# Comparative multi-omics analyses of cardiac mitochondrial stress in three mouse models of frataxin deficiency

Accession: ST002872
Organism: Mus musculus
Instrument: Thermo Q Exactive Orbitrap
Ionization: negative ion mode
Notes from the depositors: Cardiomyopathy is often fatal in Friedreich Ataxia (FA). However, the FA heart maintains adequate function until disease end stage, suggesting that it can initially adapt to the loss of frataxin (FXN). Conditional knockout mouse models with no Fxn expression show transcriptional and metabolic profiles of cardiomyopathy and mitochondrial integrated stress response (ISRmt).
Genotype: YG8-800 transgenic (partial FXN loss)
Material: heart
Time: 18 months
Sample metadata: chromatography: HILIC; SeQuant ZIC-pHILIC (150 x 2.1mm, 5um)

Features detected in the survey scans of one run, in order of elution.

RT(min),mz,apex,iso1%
12.00,308.099,1.7e5,-
12.00,335.012,9.2e4,-
12.00,344.971,9.1e4,-
12.00,351.070,8.2e4,-
12.00,404.938,6.2e4,-
12.00,422.949,4.6e4,-
12.00,182.046,4.3e4,-
12.00,356.994,3.7e4,-
12.00,228.965,3.6e4,-
12.00,129.092,3.0e4,-
12.00,149.989,2.5e4,-
12.00,290.965,2.3e4,-
12.02,212.962,2.5e5,-
12.02,445.052,1.4e5,-
12.02,222.015,9.2e4,-
12.02,480.112,8.3e4,-
12.02,304.044,8.2e4,-
12.02,260.089,6.0e4,-
12.02,249.983,4.9e4,-
12.02,230.973,4.6e4,-
12.02,250.980,3.7e4,-
12.02,282.999,3.0e4,-
12.02,241.217,2.6e4,-
12.02,274.105,2.4e4,-
12.02,274.980,2.3e4,-
12.02,361.066,2.1e4,-
12.02,97.041,2.1e4,-
12.05,478.090,1.6e5,17
12.05,318.059,1.2e5,-
12.05,261.002,8.9e4,-
12.05,318.003,7.5e4,-
12.05,71.014,7.0e4,-
12.05,317.028,5.3e4,-
12.05,300.049,5.2e4,-
12.05,234.002,3.6e4,-
12.05,376.065,3.6e4,-
12.05,432.102,3.4e4,-
12.05,528.003,3.3e4,-
12.05,144.045,3.0e4,-
12.05,165.067,3.0e4,-
12.05,614.124,2.9e4,-
12.07,334.007,1.4e5,-
12.07,258.038,1.3e5,-
12.07,518.069,1.3e5,16
12.07,127.004,7.0e4,-
12.07,351.033,5.3e4,-
12.07,554.109,4.5e4,-
12.07,119.030,2.9e4,-
12.07,109.000,2.6e4,-
12.09,312.026,2.6e5,-
12.09,268.983,1.0e5,-
12.09,281.045,8.7e4,-
12.09,506.021,8.0e4,-
12.09,558.997,8.0e4,-
12.09,170.947,7.7e4,-
12.09,372.070,7.5e4,-
12.09,316.020,5.4e4,-
12.09,480.964,4.0e4,-
12.09,678.035,3.6e4,-
12.09,149.988,3.1e4,-
12.09,144.992,2.8e4,-
12.09,139.040,2.7e4,-
12.09,256.236,2.5e4,-
12.09,472.062,2.5e4,-
12.09,272.018,2.3e4,-
12.09,281.249,2.2e4,-
12.09,376.029,2.1e4,-
12.11,384.976,2.9e5,11
12.11,347.038,1.7e5,-
12.11,271.931,1.0e5,-
12.11,468.033,9.0e4,-
12.11,333.023,8.4e4,-
12.11,444.943,7.2e4,-
12.11,85.757,5.3e4,-
12.11,382.093,5.0e4,-
12.11,152.996,5.0e4,-
12.11,268.937,4.8e4,-
12.11,430.052,4.6e4,-
12.11,560.961,4.0e4,-
12.11,307.044,3.3e4,-
12.11,380.976,3.1e4,-
12.11,311.021,2.4e4,-
12.11,370.960,2.4e4,-
12.11,467.007,2.2e4,-
12.13,401.026,2.7e5,8
12.13,366.965,2.7e5,8
12.13,326.989,1.8e5,-
12.13,390.044,1.6e5,-
12.13,310.994,1.6e5,-
12.13,709.029,1.6e5,-
12.13,351.006,1.1e5,-
12.13,348.909,9.3e4,-
12.13,349.018,7.9e4,-
12.13,420.998,7.6e4,-
12.13,268.974,7.5e4,-
12.13,731.012,7.0e4,-
12.13,267.990,6.3e4,-
12.13,250.973,5.8e4,-
12.13,486.043,5.5e4,-
12.13,389.030,5.1e4,-
12.13,387.014,4.0e4,-
12.13,370.022,3.5e4,-
12.13,112.955,3.4e4,-
12.13,462.954,3.1e4,-
12.13,272.930,2.8e4,-
12.13,426.932,2.7e4,-
12.13,335.039,2.2e4,-
12.13,163.004,2.1e4,-
12.15,371.019,1.0e5,-
12.15,415.041,7.7e4,-
12.15,177.004,6.2e4,-
12.15,137.940,3.7e4,-
12.15,119.039,3.2e4,-
12.15,341.004,2.7e4,-
12.15,121.041,2.3e4,-
12.15,189.030,2.2e4,-
12.17,529.117,1.7e5,16
12.17,406.039,7.5e4,-
12.17,448.996,3.5e4,-
12.17,131.054,2.8e4,-
12.17,662.102,2.7e4,-
12.17,180.030,2.6e4,-
12.17,159.103,2.5e4,-
12.19,347.058,1.3e5,27
12.19,404.990,1.1e5,-
12.19,448.113,8.3e4,-
12.19,354.026,4.6e4,-
12.19,730.078,3.9e4,-
12.19,270.029,3.8e4,-
12.19,417.091,3.3e4,-
12.19,134.036,2.2e4,-
12.19,620.126,2.1e4,-
12.21,357.104,2.7e5,14
12.21,154.975,1.7e5,-
12.21,138.980,8.0e4,-
12.21,331.007,3.5e4,-
12.21,245.078,3.2e4,-
12.21,174.047,3.1e4,-
12.21,485.058,2.7e4,-
12.23,182.013,2.2e5,-
12.23,234.025,7.0e4,-
12.23,580.046,3.8e4,-
12.23,271.105,3.6e4,-
12.23,100.987,2.8e4,-
12.23,151.061,2.3e4,-
12.23,163.015,2.3e4,-
12.23,337.055,2.2e4,-
12.26,495.042,2.2e5,15
12.26,122.025,2.1e5,-
12.26,366.068,1.3e5,-
12.26,620.018,6.0e4,-
12.26,404.024,3.9e4,-
12.26,171.041,3.7e4,-
12.26,175.038,3.0e4,-
12.26,148.015,2.5e4,-
12.26,272.883,2.5e4,-
12.28,157.050,1.2e5,-
12.28,390.981,6.4e4,-
12.28,171.066,6.4e4,-
12.28,384.078,5.5e4,-
12.28,372.971,3.5e4,-
12.28,177.032,3.0e4,-
12.28,364.985,2.8e4,-
12.28,115.051,2.4e4,-
12.28,80.975,2.4e4,-
12.28,217.035,2.4e4,-
12.30,232.010,1.3e5,-
12.30,598.036,1.1e5,-
12.30,325.014,8.3e4,-
12.30,313.044,7.6e4,-
12.30,190.966,5.5e4,-
12.30,125.900,3.1e4,-
12.30,382.996,2.4e4,-
12.32,127.004,7.8e4,-
12.32,391.033,6.5e4,-
12.32,421.063,5.7e4,-
12.32,294.993,5.0e4,-
12.32,408.047,4.0e4,-
12.32,514.068,3.8e4,-
12.32,119.030,3.2e4,-
12.32,217.016,2.9e4,-
12.32,337.042,2.8e4,-
12.32,665.214,2.6e4,-
12.32,589.022,2.4e4,-
12.32,405.031,2.4e4,-
12.32,124.051,2.3e4,-
12.32,281.248,2.3e4,-
12.32,681.022,2.3e4,-
12.34,192.018,1.9e5,-
12.34,427.053,1.4e5,16
12.34,409.043,1.4e5,14
12.34,191.010,6.5e4,-
12.34,120.981,5.5e4,-
12.34,422.954,4.0e4,-
12.34,170.082,3.7e4,-
12.34,647.064,3.7e4,-
12.34,475.046,3.3e4,-
12.34,205.071,3.2e4,-
12.34,273.038,3.0e4,-
12.34,425.039,2.2e4,-
12.36,533.066,1.9e5,25
12.36,255.075,1.7e5,-
12.36,659.040,1.0e5,-
12.36,353.066,7.6e4,-
12.36,347.002,7.2e4,-
12.36,152.010,5.3e4,-
12.36,627.069,5.3e4,-
12.36,352.082,4.7e4,-
12.36,425.003,3.2e4,-
12.36,149.061,2.6e4,-
12.36,185.118,2.4e4,-
12.36,140.046,2.4e4,-
12.38,127.999,2.2e5,-
12.38,750.057,1.5e5,23
12.38,730.062,8.0e4,-
12.38,191.027,4.0e4,-
12.38,425.966,2.4e4,-
12.38,145.087,2.2e4,-
12.38,199.097,2.1e4,-
12.40,116.983,1.2e5,-
12.40,83.014,7.9e4,-
12.40,387.118,6.8e4,-
12.40,147.035,4.6e4,-
12.40,426.260,3.3e4,-
12.40,425.796,3.1e4,-
12.40,177.048,2.9e4,-
12.40,567.063,2.9e4,-
12.40,508.061,2.8e4,-
12.42,85.029,2.6e5,-
12.42,145.062,1.8e5,-
12.42,508.011,1.5e5,28
12.42,613.140,1.4e5,28
12.42,106.508,8.4e4,-
12.42,127.004,7.0e4,-
12.42,130.998,6.3e4,-
12.42,425.789,4.1e4,-
12.42,463.977,3.8e4,-
12.42,202.026,3.6e4,-
12.42,508.026,3.5e4,-
12.42,437.006,3.5e4,-
12.42,426.248,3.4e4,-
12.42,142.998,3.0e4,-
12.42,429.050,2.7e4,-
12.42,208.054,2.5e4,-
12.42,152.072,2.4e4,-
12.44,453.065,1.9e5,13
12.44,670.057,1.1e5,-
12.44,168.991,9.6e4,-
12.44,449.008,5.8e4,-
12.44,666.064,5.0e4,-
12.44,371.046,3.5e4,-
12.44,94.787,3.3e4,-
12.44,640.031,3.0e4,-
12.44,147.077,2.5e4,-
12.44,118.999,2.5e4,-
12.46,435.054,2.6e5,12
12.46,875.033,2.3e5,24
12.46,361.018,2.3e5,15
12.46,379.028,1.4e5,-
12.46,252.018,1.3e5,-
12.46,78.957,1.1e5,-
12.46,897.015,5.4e4,-
12.46,356.579,4.8e4,-
12.46,443.013,3.4e4,-
12.46,166.014,2.9e4,-
12.46,190.950,2.5e4,-
12.46,403.555,2.4e4,-
12.48,333.059,2.5e5,10
12.48,504.000,1.6e5,17
12.48,159.030,6.8e4,-
12.48,211.035,5.0e4,-
12.48,157.014,4.3e4,-
12.48,150.001,3.7e4,-
12.48,186.041,2.8e4,-
12.50,253.050,1.4e5,-
12.50,313.004,6.6e4,-
12.50,171.139,4.5e4,-
12.50,441.069,3.4e4,-
12.50,253.217,2.3e4,-
12.50,181.062,2.2e4,-
12.53,872.082,5.9e4,-
12.53,365.012,3.5e4,-
12.53,637.110,2.5e4,-
12.53,538.029,2.3e4,-
12.55,302.533,2.5e5,-
12.55,203.104,2.0e5,-
12.55,628.056,7.1e4,-
12.55,530.008,4.4e4,-
12.55,467.034,3.7e4,-
12.55,258.038,2.8e4,-
12.55,118.918,2.6e4,-
12.55,464.107,2.1e4,-
12.57,416.051,1.4e5,23
12.57,421.039,4.2e4,-
12.57,137.003,3.4e4,-
12.57,423.059,3.0e4,-
12.57,148.015,2.2e4,-
12.59,545.981,1.8e5,-
12.59,126.003,1.3e5,-
12.59,396.037,8.8e4,-
12.59,290.034,5.1e4,-
12.59,366.974,5.0e4,-
12.59,774.068,4.3e4,-
12.59,567.963,4.0e4,-
12.59,451.049,3.6e4,-
12.59,423.022,2.5e4,-
12.59,193.035,2.3e4,-
12.61,485.102,1.2e5,-
12.61,432.045,1.1e5,-
12.61,434.061,9.6e4,-
12.61,330.953,5.9e4,-
12.61,168.030,4.4e4,-
12.61,79.957,3.5e4,-
12.61,380.006,3.0e4,-
12.63,189.052,1.5e5,-
12.63,643.958,1.4e5,-
12.63,225.022,4.8e4,-
12.63,227.202,4.1e4,-
12.63,399.046,4.0e4,-
12.63,421.005,3.3e4,-
12.63,365.053,3.3e4,-
12.63,686.052,3.3e4,-
12.63,115.051,2.8e4,-
12.63,193.017,2.7e4,-
12.63,341.004,2.5e4,-
12.63,245.012,2.3e4,-
12.63,125.044,2.3e4,-
12.63,219.062,2.2e4,-
12.65,229.012,2.4e5,-
12.65,445.017,2.2e5,14
12.65,621.976,1.8e5,-
12.65,741.935,6.8e4,-
12.65,242.047,4.7e4,-
12.65,150.001,3.7e4,-
12.65,169.087,3.3e4,-
12.65,190.018,2.6e4,-
12.67,326.989,1.5e5,-
12.67,298.069,1.1e5,-
12.67,136.964,9.8e4,-
12.67,138.980,7.9e4,-
12.67,402.995,6.6e4,-
12.67,719.952,5.4e4,-
12.67,441.033,4.4e4,-
12.67,135.051,3.4e4,-
12.67,159.005,3.1e4,-
12.67,369.043,2.8e4,-
12.67,274.913,2.7e4,-
12.69,135.945,2.8e5,-
12.69,234.941,1.6e5,-
12.69,218.946,1.3e5,-
12.69,135.045,9.2e4,-
12.69,236.957,8.7e4,-
12.69,194.958,7.3e4,-
12.69,273.038,7.0e4,-
12.69,252.993,4.8e4,-
12.69,176.927,4.7e4,-
12.69,237.989,3.4e4,-
12.69,542.993,3.3e4,-
12.69,442.017,3.1e4,-
12.69,140.977,3.0e4,-
12.69,429.050,2.9e4,-
12.69,189.031,2.5e4,-
12.71,245.007,2.3e5,-
12.71,586.854,1.3e5,-
12.71,420.021,1.2e5,-
12.71,398.886,1.1e5,-
12.71,608.836,7.7e4,-
12.71,303.053,7.2e4,-
12.71,684.830,6.1e4,-
12.71,496.863,6.0e4,-
12.71,706.813,5.6e4,-
12.71,652.756,4.6e4,-
12.71,175.946,3.5e4,-
12.73,117.015,2.4e5,-
12.73,156.991,2.1e5,-
12.73,158.925,1.2e5,-
12.73,117.053,1.2e5,-
12.73,127.004,7.6e4,-
12.73,117.028,4.8e4,-
12.73,392.904,4.4e4,-
12.73,198.959,4.2e4,-
12.73,166.051,4.1e4,-
12.73,371.015,3.8e4,-
12.73,397.890,3.2e4,-
12.73,73.233,2.3e4,-
12.75,132.946,2.1e5,-
12.75,126.003,1.5e5,-
12.75,444.033,8.2e4,-
12.75,117.056,7.6e4,-
12.75,152.002,6.7e4,-
12.75,113.061,2.6e4,-
12.77,194.954,1.9e5,-
12.77,96.995,1.1e5,-
12.77,478.921,9.2e4,-
12.77,176.942,5.6e4,-
12.77,292.940,5.4e4,-
12.77,254.034,5.1e4,-
12.77,115.076,5.0e4,-
12.77,366.960,4.7e4,-
12.77,292.937,4.6e4,-
